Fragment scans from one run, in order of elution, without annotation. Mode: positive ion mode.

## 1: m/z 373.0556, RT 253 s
88.039 ... 555, 89.058 ... 78, 116.017 ... 91, 135.120 ... 101, 136.043 ... 1000, 148.009 ... 82, 166.001 ... 322, 174.076 ... 74, 189.083 ... 91, 199.986 ... 227, 208.065 ... 122, 259.029 ... 87, 261.043 ... 101, 272.880 ... 78, 278.897 ... 78, 292.905 ... 107, 312.907 ... 78, 314.932 ... 91, 315.135 ... 103, 318.847 ... 85, 318.862 ... 82, 333.248 ... 311, 333.925 ... 89, 352.871 ... 109, 356.894 ... 101, 358.886 ... 78, 370.880 ... 208, 371.266 ... 155

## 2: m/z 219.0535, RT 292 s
56.965 ... 122, 70.981 ... 69, 84.009 ... 217, 84.960 ... 204, 86.008 ... 39, 112.991 ... 228, 115.007 ... 162, 116.010 ... 45, 116.053 ... 38, 119.026 ... 34, 120.031 ... 65, 128.987 ... 36, 130.064 ... 75, 131.002 ... 371, 131.016 ... 55, 133.018 ... 60, 149.013 ... 51, 158.060 ... 54, 159.064 ... 94, 171.032 ... 62, 189.044 ... 43, 191.059 ... 51, 199.087 ... 323, 200.090 ... 157, 201.047 ... 116, 201.103 ... 38, 204.035 ... 38, 217.097 ... 1000

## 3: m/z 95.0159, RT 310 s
55.933 ... 60, 56.965 ... 169, 60.984 ... 55, 62.023 ... 87, 63.997 ... 62, 66.042 ... 57, 67.021 ... 71, 67.053 ... 73, 68.050 ... 54, 69.988 ... 63, 71.029 ... 653, 71.929 ... 129, 72.028 ... 248, 77.007 ... 95, 78.985 ... 356, 78.996 ... 66, 79.020 ... 107, 80.035 ... 394, 81.026 ... 68, 81.033 ... 210, 82.014 ... 1000, 83.014 ... 219, 83.038 ... 76, 84.012 ... 208, 88.000 ... 54, 91.014 ... 530, 92.017 ... 189, 93.060 ... 82

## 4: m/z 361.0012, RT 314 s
70.073 ... 68, 71.086 ... 78, 86.036 ... 78, 88.040 ... 234, 98.975 ... 105, 102.055 ... 1000, 135.115 ... 73, 147.988 ... 68, 167.007 ... 499, 169.007 ... 77, 217.008 ... 70, 217.984 ... 76, 224.938 ... 110, 225.926 ... 65, 228.073 ... 74, 257.224 ... 65, 258.940 ... 65, 263.160 ... 73, 288.929 ... 138, 292.904 ... 76, 296.956 ... 71, 298.881 ... 129, 301.848 ... 68, 302.891 ... 158, 313.206 ... 73, 320.899 ... 241, 333.247 ... 233, 338.914 ... 140

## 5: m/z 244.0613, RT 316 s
56.965 ... 107, 58.960 ... 69, 70.064 ... 57, 75.025 ... 53, 84.959 ... 110, 86.976 ... 72, 95.086 ... 61, 98.974 ... 91, 104.069 ... 50, 109.027 ... 52, 113.962 ... 56, 113.986 ... 57, 114.972 ... 67, 131.002 ... 187, 149.015 ... 123, 158.058 ... 52, 170.060 ... 100, 181.046 ... 58, 181.076 ... 210, 182.084 ... 101, 183.090 ... 60, 188.959 ... 51, 192.006 ... 50, 196.904 ... 51, 199.087 ... 146, 222.937 ... 51, 227.081 ... 1000, 228.083 ... 75

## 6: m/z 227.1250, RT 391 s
55.935 ... 231, 67.053 ... 125, 73.946 ... 93, 84.959 ... 216, 107.952 ... 115, 114.091 ... 207, 114.972 ... 465, 117.935 ... 158, 118.942 ... 390, 119.950 ... 250, 124.968 ... 101, 131.002 ... 107, 135.944 ... 107, 136.952 ... 131, 141.959 ... 128, 145.931 ... 211, 146.059 ... 150, 153.957 ... 97, 159.969 ... 99, 163.939 ... 465, 171.091 ... 190, 181.952 ... 181, 184.007 ... 108, 202.020 ... 196, 211.086 ... 152, 213.090 ... 144, 220.029 ... 131, 227.126 ... 1000

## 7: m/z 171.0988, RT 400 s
56.965 ... 155, 78.997 ... 298, 80.993 ... 432, 82.015 ... 72, 82.981 ... 61, 83.992 ... 61, 84.959 ... 924, 88.014 ... 1000, 88.953 ... 189, 88.981 ... 109, 90.977 ... 126, 99.004 ... 273, 102.054 ... 71, 102.971 ... 98, 104.009 ... 486, 106.993 ... 63, 108.988 ... 278, 108.999 ... 56, 116.987 ... 97, 120.026 ... 77, 122.020 ... 722, 126.997 ... 140, 130.008 ... 109, 132.003 ... 611, 147.055 ... 67, 148.019 ... 61, 150.015 ... 358, 156.045 ... 206

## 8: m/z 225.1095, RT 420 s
55.935 ... 66, 58.995 ... 59, 74.953 ... 56, 84.959 ... 88, 86.096 ... 46, 86.990 ... 54, 97.969 ... 101, 105.002 ... 67, 114.972 ... 178, 118.943 ... 96, 119.950 ... 98, 120.045 ... 1000, 137.007 ... 48, 145.930 ... 120, 158.969 ... 49, 159.970 ... 71, 162.053 ... 55, 163.942 ... 169, 178.033 ... 630, 179.037 ... 75, 180.028 ... 55, 181.954 ... 45, 184.969 ... 81, 202.052 ... 45, 207.092 ... 51, 209.072 ... 148, 211.088 ... 62, 225.107 ... 68

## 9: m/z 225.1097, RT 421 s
55.935 ... 47, 58.995 ... 58, 70.981 ... 38, 84.959 ... 134, 86.989 ... 65, 97.968 ... 142, 100.931 ... 49, 105.000 ... 39, 114.970 ... 90, 118.942 ... 113, 119.951 ... 87, 120.045 ... 1000, 121.048 ... 57, 124.966 ... 59, 128.939 ... 37, 135.945 ... 76, 141.960 ... 62, 143.934 ... 65, 145.930 ... 38, 154.033 ... 38, 160.044 ... 52, 163.941 ... 122, 178.032 ... 765, 179.036 ... 99, 180.028 ... 59, 209.072 ... 72, 211.088 ... 58, 225.106 ... 55

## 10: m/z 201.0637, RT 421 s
55.934 ... 38, 72.936 ... 43, 73.011 ... 48, 84.960 ... 45, 85.010 ... 32, 88.022 ... 32, 95.086 ... 31, 100.021 ... 46, 106.992 ... 77, 114.037 ... 591, 114.971 ... 129, 115.022 ... 75, 115.045 ... 136, 116.977 ... 51, 124.967 ... 59, 125.003 ... 30, 132.047 ... 33, 135.944 ... 60, 140.959 ... 42, 142.032 ... 100, 158.970 ... 51, 160.044 ... 77, 174.058 ... 1000, 175.061 ... 71, 176.980 ... 98

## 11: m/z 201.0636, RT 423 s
67.055 ... 75, 70.064 ... 47, 84.959 ... 45, 86.990 ... 78, 90.948 ... 70, 100.112 ... 76, 101.042 ... 57, 106.993 ... 84, 113.986 ... 46, 114.037 ... 512, 114.971 ... 286, 115.022 ... 50, 115.045 ... 232, 115.961 ... 52, 116.977 ... 52, 117.935 ... 64, 132.048 ... 46, 135.945 ... 65, 140.960 ... 52, 142.032 ... 98, 147.055 ... 102, 158.970 ... 64, 160.043 ... 93, 173.072 ... 78, 174.059 ... 1000, 175.062 ... 125, 176.055 ... 59, 176.982 ... 224

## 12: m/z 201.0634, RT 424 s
55.935 ... 150, 58.995 ... 78, 72.937 ... 174, 82.014 ... 63, 84.959 ... 72, 90.948 ... 82, 100.112 ... 142, 106.992 ... 264, 107.950 ... 117, 114.037 ... 510, 114.972 ... 522, 115.021 ... 79, 115.045 ... 181, 124.966 ... 114, 125.002 ... 103, 128.951 ... 81, 135.945 ... 200, 142.033 ... 172, 146.061 ... 79, 147.056 ... 109, 158.970 ... 220, 160.042 ... 64, 173.068 ... 70, 174.059 ... 1000, 175.059 ... 69, 176.053 ... 65, 176.981 ... 338, 194.989 ... 125

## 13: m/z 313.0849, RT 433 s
88.021 ... 398, 102.038 ... 169, 102.055 ... 76, 120.045 ... 366, 123.091 ... 140, 130.032 ... 833, 134.028 ... 491, 137.047 ... 83, 138.054 ... 59, 168.011 ... 63, 173.071 ... 65, 176.037 ... 461, 190.031 ... 108, 192.012 ... 1000, 193.015 ... 119, 194.006 ... 92, 210.023 ... 764, 211.028 ... 61, 212.018 ... 64, 218.028 ... 196, 246.022 ... 110, 252.902 ... 64, 264.033 ... 79, 265.039 ... 109, 282.044 ... 63, 288.927 ... 90, 295.075 ... 61, 313.086 ... 130

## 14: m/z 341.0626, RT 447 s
168.014 ... 44, 174.055 ... 54, 178.032 ... 31, 187.087 ... 31, 191.082 ... 30, 196.043 ... 40, 206.028 ... 274, 207.030 ... 33, 208.041 ... 34, 213.067 ... 766, 214.070 ... 54, 215.083 ... 46, 223.051 ... 122, 224.038 ... 51, 231.077 ... 330, 232.084 ... 52, 241.063 ... 139, 244.084 ... 49, 245.093 ... 89, 246.098 ... 51, 261.086 ... 35, 267.131 ... 30, 269.057 ... 317, 295.111 ... 49, 301.119 ... 33, 325.120 ... 374, 326.124 ... 54, 341.063 ... 1000

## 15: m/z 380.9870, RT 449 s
100.021 ... 115, 249.016 ... 277, 251.013 ... 77, 251.962 ... 315, 253.958 ... 107, 261.958 ... 107, 276.995 ... 271, 278.991 ... 123, 279.940 ... 378, 281.937 ... 113, 295.004 ... 1000, 295.195 ... 95, 296.008 ... 163, 297.001 ... 458, 297.950 ... 404, 298.002 ... 102, 299.947 ... 240, 303.940 ... 283, 305.934 ... 162, 313.207 ... 433, 319.960 ... 304, 321.950 ... 153, 322.957 ... 79, 331.213 ... 102, 334.981 ... 349, 336.977 ... 152, 352.993 ... 118, 380.987 ... 405

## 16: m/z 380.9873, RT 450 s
100.021 ... 215, 186.055 ... 119, 231.007 ... 128, 249.017 ... 392, 251.963 ... 204, 253.959 ... 162, 267.027 ... 133, 276.993 ... 315, 279.940 ... 432, 281.937 ... 174, 292.987 ... 137, 295.005 ... 1000, 295.197 ... 117, 296.008 ... 217, 297.000 ... 448, 297.949 ... 647, 299.946 ... 288, 300.995 ... 137, 303.940 ... 460, 305.935 ... 202, 313.203 ... 206, 319.958 ... 457, 321.952 ... 240, 331.216 ... 120, 334.983 ... 414, 336.978 ... 187, 360.248 ... 141, 380.985 ... 580

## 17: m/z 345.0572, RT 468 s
84.958 ... 114, 88.022 ... 330, 88.039 ... 656, 119.994 ... 83, 121.028 ... 979, 122.032 ... 71, 134.027 ... 1000, 135.029 ... 89, 136.022 ... 77, 136.043 ... 218, 138.054 ... 216, 165.999 ... 157, 208.010 ... 72, 210.022 ... 485, 211.027 ... 81, 212.072 ... 95, 225.038 ... 459, 226.040 ... 96, 233.069 ... 80, 246.060 ... 94, 251.040 ... 87, 289.059 ... 125, 289.097 ... 90, 295.104 ... 89, 303.038 ... 114, 321.029 ... 190, 321.049 ... 77, 332.219 ... 86

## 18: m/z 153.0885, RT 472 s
56.964 ... 91, 66.020 ... 280, 68.016 ... 91, 68.982 ... 1000, 69.983 ... 199, 70.980 ... 208, 82.014 ... 377, 84.012 ... 131, 86.993 ... 769, 87.064 ... 145, 87.994 ... 174, 88.990 ... 95, 92.048 ... 165, 95.088 ... 88, 96.081 ... 129, 96.989 ... 294, 97.986 ... 77, 98.974 ... 96, 98.985 ... 81, 100.024 ... 235, 101.025 ... 160, 105.004 ... 297, 110.008 ... 507, 111.010 ... 128, 113.963 ... 92, 120.044 ... 212, 128.019 ... 211, 131.001 ... 121

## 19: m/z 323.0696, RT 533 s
81.070 ... 32, 100.022 ... 47, 132.045 ... 73, 146.027 ... 79, 146.061 ... 31, 158.117 ... 39, 190.033 ... 88, 191.040 ... 53, 205.043 ... 68, 224.954 ... 33, 231.059 ... 69, 250.970 ... 43, 277.064 ... 1000, 277.156 ... 34, 278.067 ... 201, 279.063 ... 32, 293.093 ... 150, 305.059 ... 70, 306.066 ... 32, 323.070 ... 189

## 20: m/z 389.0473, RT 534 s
138.022 ... 46, 178.032 ... 1000, 179.035 ... 85, 180.026 ... 30, 184.028 ... 593, 186.024 ... 45, 204.011 ... 177, 206.028 ... 39, 222.023 ... 424, 223.026 ... 62, 224.038 ... 438, 225.043 ... 59, 263.085 ... 31, 270.010 ... 104, 289.921 ... 62, 291.921 ... 55, 307.933 ... 93, 309.932 ... 49, 349.025 ... 61, 367.037 ... 60, 389.048 ... 148

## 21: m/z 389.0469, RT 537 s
120.045 ... 42, 137.045 ... 37, 138.022 ... 56, 178.033 ... 1000, 179.036 ... 124, 180.027 ... 78, 184.028 ... 665, 204.012 ... 84, 206.028 ... 32, 222.023 ... 435, 223.027 ... 32, 224.038 ... 590, 225.041 ... 36, 233.068 ... 31, 270.010 ... 92, 289.923 ... 59, 307.074 ... 89, 307.934 ... 63, 349.026 ... 43, 367.037 ... 78, 389.048 ... 143

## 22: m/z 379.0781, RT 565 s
132.045 ... 109, 146.061 ... 105, 172.044 ... 483, 173.046 ... 116, 173.072 ... 211, 174.056 ... 226, 186.056 ... 99, 186.074 ... 124, 188.068 ... 100, 200.070 ... 132, 212.071 ... 167, 214.086 ... 341, 218.082 ... 141, 226.058 ... 121, 226.087 ... 195, 240.099 ... 116, 244.042 ... 1000, 245.048 ... 190, 268.046 ... 109, 294.899 ... 214, 297.109 ... 148, 312.911 ... 244, 313.205 ... 404, 317.131 ... 192, 331.214 ... 199, 341.235 ... 114, 358.892 ... 105, 359.105 ... 109

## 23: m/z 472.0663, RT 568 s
88.022 ... 69, 134.027 ... 58, 136.043 ... 1000, 137.046 ... 59, 138.039 ... 46, 204.012 ... 358, 205.015 ... 49, 219.989 ... 78, 222.022 ... 802, 223.026 ... 89, 223.058 ... 58, 224.018 ... 42, 261.070 ... 37, 287.050 ... 88, 291.027 ... 31, 305.060 ... 303, 306.063 ... 48, 321.037 ... 170, 322.040 ... 40, 337.032 ... 144, 338.035 ... 35, 339.047 ... 76

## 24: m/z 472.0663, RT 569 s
88.022 ... 80, 134.027 ... 71, 136.043 ... 1000, 137.046 ... 56, 138.039 ... 47, 204.012 ... 311, 205.015 ... 31, 219.989 ... 64, 222.022 ... 593, 223.025 ... 69, 223.058 ... 48, 235.055 ... 30, 261.069 ... 35, 287.049 ... 72, 291.026 ... 34, 305.060 ... 235, 306.063 ... 37, 321.037 ... 155, 337.032 ... 113, 339.047 ... 82

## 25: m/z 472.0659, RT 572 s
88.022 ... 63, 134.027 ... 61, 136.043 ... 1000, 137.046 ... 53, 138.039 ... 45, 204.012 ... 319, 205.015 ... 39, 219.989 ... 56, 222.022 ... 407, 223.026 ... 49, 223.057 ... 39, 287.049 ... 70, 305.060 ... 185, 306.062 ... 31, 321.037 ... 122, 337.032 ... 100, 339.047 ... 63

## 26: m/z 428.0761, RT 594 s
88.022 ... 167, 90.037 ... 102, 92.053 ... 1000, 93.056 ... 46, 94.049 ... 47, 124.025 ... 38, 179.068 ... 60, 204.012 ... 302, 205.015 ... 30, 219.990 ... 63, 222.022 ... 850, 223.025 ... 80, 259.054 ... 47, 261.070 ... 43, 287.049 ... 100, 291.026 ... 38, 305.059 ... 354, 306.062 ... 60, 321.036 ... 79, 337.031 ... 201, 339.047 ... 31

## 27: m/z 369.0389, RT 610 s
120.044 ... 161, 121.048 ... 42, 148.040 ... 173, 160.007 ... 435, 161.008 ... 95, 178.018 ... 416, 179.021 ... 51, 185.987 ... 85, 188.070 ... 39, 192.069 ... 53, 196.028 ... 262, 197.034 ... 47, 203.997 ... 572, 205.001 ... 64, 207.991 ... 37, 214.038 ... 64, 216.034 ... 52, 219.059 ... 85, 222.007 ... 1000, 223.011 ... 143, 224.022 ... 45, 240.018 ... 686, 241.022 ... 107, 273.107 ... 43, 281.108 ... 42, 283.093 ... 55, 301.102 ... 52, 349.025 ... 40

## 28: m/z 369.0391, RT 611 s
120.044 ... 164, 121.048 ... 50, 146.061 ... 61, 148.039 ... 76, 160.007 ... 843, 161.010 ... 97, 178.018 ... 835, 179.022 ... 99, 196.028 ... 400, 197.031 ... 57, 198.092 ... 45, 203.997 ... 875, 206.077 ... 55, 214.039 ... 120, 216.033 ... 46, 218.069 ... 66, 219.059 ... 65, 219.987 ... 62, 222.007 ... 1000, 223.010 ... 100, 240.018 ... 737, 265.086 ... 64, 283.093 ... 113, 299.071 ... 58, 301.108 ... 71, 349.023 ... 62, 355.146 ... 56, 367.033 ... 47

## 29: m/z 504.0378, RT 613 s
87.014 ... 38, 88.039 ... 137, 90.037 ... 36, 119.994 ... 226, 136.043 ... 376, 168.015 ... 609, 169.017 ... 34, 170.011 ... 52, 199.987 ... 32, 204.012 ... 371, 205.015 ... 45, 219.989 ... 120, 222.022 ... 1000, 223.025 ... 117, 224.018 ... 47, 235.054 ... 58, 255.029 ... 87, 259.053 ... 34, 261.070 ... 44, 287.049 ... 121, 305.059 ... 498, 306.062 ... 93, 321.037 ... 227, 322.039 ... 39, 339.047 ... 69, 371.019 ... 64

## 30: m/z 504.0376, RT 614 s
87.014 ... 42, 88.039 ... 151, 119.994 ... 251, 136.043 ... 452, 165.999 ... 38, 168.015 ... 801, 169.017 ... 43, 170.011 ... 66, 199.987 ... 34, 204.012 ... 465, 205.015 ... 56, 219.989 ... 122, 222.022 ... 1000, 223.025 ... 110, 224.019 ... 39, 235.053 ... 49, 255.029 ... 70, 259.054 ... 34, 261.069 ... 45, 277.047 ... 35, 287.049 ... 123, 305.059 ... 521, 306.062 ... 87, 321.037 ... 249, 322.039 ... 48, 339.047 ... 79, 371.019 ... 66

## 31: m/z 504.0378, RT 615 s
87.014 ... 51, 88.039 ... 151, 90.037 ... 43, 119.994 ... 266, 136.043 ... 490, 166.000 ... 33, 168.015 ... 884, 169.018 ... 44, 170.011 ... 74, 199.987 ... 33, 204.012 ... 457, 205.015 ... 51, 219.989 ... 133, 222.022 ... 1000, 223.025 ... 112, 224.019 ... 38, 235.054 ... 50, 255.029 ... 71, 259.054 ... 35, 261.069 ... 59, 277.047 ... 39, 287.049 ... 112, 305.060 ... 523, 306.062 ... 80, 321.037 ... 246, 322.040 ... 55, 339.047 ... 75, 371.019 ... 71

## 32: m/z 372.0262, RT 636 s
101.060 ... 46, 104.914 ... 46, 137.006 ... 130, 172.043 ... 142, 178.032 ... 1000, 179.034 ... 79, 180.028 ... 48, 189.071 ... 51, 191.034 ... 55, 205.965 ... 48, 205.993 ... 46, 220.010 ... 109, 222.024 ... 67, 224.040 ... 126, 231.096 ... 62, 239.085 ... 62, 240.090 ... 901, 241.097 ... 118, 243.092 ... 79, 271.089 ... 66, 280.005 ... 48, 289.065 ... 49, 301.032 ... 58, 307.051 ... 56, 307.074 ... 387, 319.046 ... 133, 337.054 ... 76, 352.874 ... 54

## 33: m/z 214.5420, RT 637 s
82.013 ... 39, 84.960 ... 1000, 86.059 ... 99, 88.022 ... 61, 90.038 ... 52, 92.983 ... 39, 95.087 ... 75, 102.055 ... 88, 102.972 ... 44, 120.045 ... 112, 125.987 ... 192, 131.003 ... 97, 134.026 ... 39, 137.004 ... 61, 149.012 ... 100, 176.017 ... 51, 177.008 ... 36, 177.023 ... 43, 178.033 ... 140, 188.069 ... 45, 191.040 ... 637, 192.043 ... 141, 193.034 ... 47, 198.056 ... 53, 203.040 ... 115, 204.011 ... 205, 205.013 ... 38, 212.067 ... 39

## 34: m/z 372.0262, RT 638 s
88.040 ... 49, 102.055 ... 138, 120.045 ... 52, 137.006 ... 108, 172.042 ... 99, 178.032 ... 1000, 179.037 ... 136, 205.019 ... 66, 205.963 ... 45, 206.026 ... 80, 207.113 ... 46, 212.072 ... 63, 220.008 ... 48, 221.070 ... 47, 224.039 ... 151, 230.066 ... 56, 240.090 ... 544, 241.094 ... 118, 243.088 ... 60, 263.087 ... 113, 270.081 ... 55, 271.091 ... 82, 279.995 ... 51, 302.033 ... 50, 307.075 ... 512, 309.072 ... 48, 319.043 ... 161, 337.054 ... 45

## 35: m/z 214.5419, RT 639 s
56.965 ... 64, 81.073 ... 34, 82.014 ... 41, 84.011 ... 51, 84.960 ... 1000, 86.097 ... 33, 88.039 ... 95, 90.966 ... 36, 104.069 ... 32, 107.085 ... 40, 120.045 ... 38, 125.987 ... 423, 131.002 ... 35, 143.997 ... 97, 145.996 ... 39, 149.013 ... 58, 174.994 ... 61, 177.025 ... 87, 178.032 ... 182, 184.068 ... 34, 185.074 ... 48, 191.041 ... 398, 192.042 ... 49, 193.035 ... 81, 198.057 ... 33, 198.093 ... 85, 203.038 ... 44, 204.012 ... 75

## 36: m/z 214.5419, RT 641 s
77.038 ... 46, 83.085 ... 56, 84.960 ... 1000, 85.964 ... 44, 86.975 ... 40, 88.953 ... 42, 91.054 ... 39, 100.024 ... 43, 102.969 ... 44, 120.044 ... 42, 125.987 ... 293, 126.982 ... 51, 130.065 ... 39, 131.001 ... 93, 132.004 ... 60, 143.998 ... 44, 169.044 ... 49, 177.012 ... 63, 178.031 ... 156, 184.069 ... 65, 185.071 ... 49, 185.201 ... 42, 187.123 ... 59, 191.040 ... 268, 193.038 ... 53, 198.091 ... 162, 199.052 ... 43, 204.013 ... 105

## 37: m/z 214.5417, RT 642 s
56.964 ... 56, 82.980 ... 35, 84.960 ... 1000, 88.953 ... 84, 95.086 ... 67, 102.970 ... 38, 109.100 ... 52, 114.971 ... 89, 120.048 ... 55, 125.986 ... 289, 131.002 ... 37, 134.027 ... 65, 141.001 ... 59, 143.998 ... 61, 149.012 ... 56, 167.011 ... 39, 178.032 ... 186, 179.031 ... 39, 180.037 ... 35, 184.067 ... 149, 184.172 ... 44, 186.923 ... 36, 191.040 ... 73, 198.094 ... 210, 199.093 ... 48, 205.054 ... 43, 212.023 ... 60, 212.072 ... 63

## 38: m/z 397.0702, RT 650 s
120.044 ... 261, 130.065 ... 34, 162.055 ... 38, 174.023 ... 441, 188.071 ... 88, 192.033 ... 1000, 193.037 ... 96, 202.048 ... 76, 210.044 ... 359, 211.048 ... 51, 212.024 ... 62, 214.056 ... 40, 214.087 ... 62, 218.012 ... 228, 219.098 ... 70, 236.024 ... 218, 237.026 ... 33, 254.033 ... 326, 309.091 ... 56, 311.125 ... 65, 327.101 ... 40

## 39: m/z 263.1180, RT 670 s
81.070 ... 20, 84.959 ... 16, 97.992 ... 28, 102.037 ... 24, 118.065 ... 85, 120.045 ... 37, 146.060 ... 341, 147.064 ... 25, 148.042 ... 26, 150.039 ... 22, 160.073 ... 17, 178.032 ... 34, 184.076 ... 16, 190.032 ... 20, 202.048 ... 16, 203.027 ... 37, 205.043 ... 480, 206.027 ... 276, 221.108 ... 24, 231.023 ... 390, 242.154 ... 48, 243.157 ... 104, 245.108 ... 39, 246.109 ... 17, 247.091 ... 16, 248.094 ... 33, 261.103 ... 18, 263.118 ... 1000

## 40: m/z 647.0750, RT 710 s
204.011 ... 53, 222.023 ... 94, 244.084 ... 40, 261.070 ... 51, 277.065 ... 143, 278.072 ... 172, 279.077 ... 54, 287.050 ... 80, 305.060 ... 206, 309.036 ... 221, 311.052 ... 1000, 312.055 ... 137, 313.049 ... 66, 341.009 ... 193, 343.024 ... 312, 344.025 ... 64, 345.020 ... 46, 398.066 ... 208, 647.077 ... 50

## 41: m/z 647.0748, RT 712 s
204.011 ... 59, 222.023 ... 69, 244.084 ... 48, 261.070 ... 34, 277.065 ... 184, 278.072 ... 266, 279.079 ... 30, 287.049 ... 111, 297.018 ... 42, 305.059 ... 236, 306.064 ... 39, 309.037 ... 247, 310.040 ... 36, 311.052 ... 1000, 312.055 ... 180, 313.051 ... 93, 341.010 ... 195, 342.012 ... 40, 343.024 ... 382, 344.027 ... 64, 345.022 ... 39, 398.065 ... 185, 399.067 ... 50, 647.078 ... 72

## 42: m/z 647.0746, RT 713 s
204.011 ... 38, 222.022 ... 97, 244.085 ... 45, 261.068 ... 44, 277.065 ... 155, 278.072 ... 236, 279.075 ... 41, 287.049 ... 97, 305.060 ... 175, 306.063 ... 31, 309.037 ... 213, 311.052 ... 1000, 312.055 ... 152, 313.049 ... 81, 341.009 ... 160, 343.024 ... 306, 344.027 ... 51, 345.022 ... 44, 398.066 ... 196, 400.066 ... 41, 647.076 ... 65

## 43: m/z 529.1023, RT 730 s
96.081 ... 40, 101.030 ... 360, 128.053 ... 386, 129.059 ... 43, 133.052 ... 45, 140.071 ... 69, 146.027 ... 59, 162.025 ... 177, 163.033 ... 418, 164.036 ... 46, 172.043 ... 354, 173.051 ... 419, 174.056 ... 78, 189.049 ... 239, 190.055 ... 61, 203.027 ... 35, 206.029 ... 134, 219.081 ... 34, 228.009 ... 87, 235.037 ... 252, 236.039 ... 36, 246.020 ... 420, 278.046 ... 161, 324.083 ... 263, 325.087 ... 41, 335.076 ... 1000, 336.080 ... 228, 337.074 ... 103

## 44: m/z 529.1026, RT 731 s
70.065 ... 43, 100.022 ... 60, 101.029 ... 352, 128.053 ... 467, 133.053 ... 39, 140.071 ... 83, 146.027 ... 50, 162.025 ... 203, 163.033 ... 420, 164.036 ... 41, 172.043 ... 405, 173.051 ... 599, 174.057 ... 114, 189.048 ... 204, 190.054 ... 50, 203.028 ... 45, 206.029 ... 111, 228.009 ... 70, 235.036 ... 269, 246.020 ... 336, 278.046 ... 124, 324.084 ... 276, 325.087 ... 55, 335.076 ... 1000, 336.079 ... 173, 337.072 ... 86, 348.081 ... 48, 394.069 ... 36

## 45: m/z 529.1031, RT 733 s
96.081 ... 40, 101.030 ... 332, 128.053 ... 418, 129.059 ... 44, 133.053 ... 46, 140.071 ... 74, 146.027 ... 51, 162.025 ... 204, 163.033 ... 404, 172.043 ... 401, 173.051 ... 544, 174.057 ... 95, 189.048 ... 213, 190.055 ... 47, 203.027 ... 61, 206.030 ... 147, 228.010 ... 89, 235.036 ... 260, 236.038 ... 59, 246.020 ... 368, 247.023 ... 39, 278.046 ... 138, 324.084 ... 271, 325.088 ... 42, 335.076 ... 1000, 336.080 ... 214, 337.074 ... 98, 348.082 ... 40

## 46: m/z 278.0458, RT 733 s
100.022 ... 40, 102.037 ... 191, 128.053 ... 30, 178.032 ... 203, 189.048 ... 118, 190.033 ... 77, 219.059 ... 1000, 220.062 ... 79, 221.054 ... 33, 222.004 ... 35

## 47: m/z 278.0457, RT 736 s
99.987 ... 89, 100.022 ... 37, 102.038 ... 132, 128.053 ... 38, 178.032 ... 158, 189.048 ... 240, 190.033 ... 81, 200.035 ... 204, 213.923 ... 36, 219.059 ... 1000, 220.062 ... 146, 222.003 ... 40

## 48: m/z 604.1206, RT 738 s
120.043 ... 77, 202.051 ... 208, 203.082 ... 222, 217.098 ... 115, 321.068 ... 396, 322.073 ... 112, 323.050 ... 525, 324.052 ... 88, 339.081 ... 513, 343.087 ... 68, 344.084 ... 71, 385.065 ... 536, 386.064 ... 136, 403.076 ... 1000, 404.079 ... 327, 405.081 ... 91, 478.122 ... 155, 479.126 ... 91, 486.090 ... 209, 504.101 ... 611, 505.109 ... 191, 506.113 ... 107, 506.133 ... 86, 522.113 ... 600, 523.121 ... 655, 524.125 ... 219, 525.123 ... 89, 540.123 ... 117

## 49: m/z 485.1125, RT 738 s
96.080 ... 107, 102.037 ... 146, 128.053 ... 590, 129.061 ... 1000, 130.051 ... 63, 130.065 ... 106, 131.056 ... 110, 146.060 ... 68, 162.042 ... 54, 163.034 ... 138, 178.034 ... 59, 189.049 ... 143, 206.026 ... 93, 222.027 ... 71, 247.022 ... 62, 274.099 ... 72, 280.094 ... 194, 291.087 ... 847, 292.087 ... 73, 293.078 ... 93, 295.071 ... 112, 302.092 ... 887, 303.095 ... 115, 320.104 ... 177, 321.090 ... 67, 348.080 ... 66, 353.062 ... 81, 428.854 ... 57

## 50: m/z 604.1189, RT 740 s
202.049 ... 291, 203.083 ... 146, 217.098 ... 169, 222.024 ... 161, 251.083 ... 116, 301.070 ... 214, 305.060 ... 112, 321.070 ... 671, 322.070 ... 156, 323.049 ... 497, 339.079 ... 754, 340.082 ... 159, 343.092 ... 166, 367.054 ... 158, 385.065 ... 956, 386.070 ... 247, 403.076 ... 1000, 404.077 ... 212, 478.123 ... 271, 486.090 ... 315, 504.102 ... 614, 505.104 ... 187, 506.134 ... 289, 522.112 ... 676, 523.121 ... 761, 524.125 ... 311, 540.123 ... 138, 541.128 ... 120

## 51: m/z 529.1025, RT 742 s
101.030 ... 143, 128.053 ... 205, 162.025 ... 154, 163.033 ... 286, 164.037 ... 36, 172.043 ... 233, 173.051 ... 657, 174.058 ... 113, 189.049 ... 37, 206.030 ... 44, 324.083 ... 125, 335.076 ... 1000, 336.079 ... 214, 337.073 ... 84

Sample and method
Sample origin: Pseudomonas aeruginosa
Acquired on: maXis
Preparation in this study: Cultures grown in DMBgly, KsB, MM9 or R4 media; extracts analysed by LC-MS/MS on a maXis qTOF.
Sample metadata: strain: TUEPA; medium: DMBgly
Dataset: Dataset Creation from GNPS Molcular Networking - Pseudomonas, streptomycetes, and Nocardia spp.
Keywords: paired omics, Pseudomonas, Nocardia, Streptomycetes
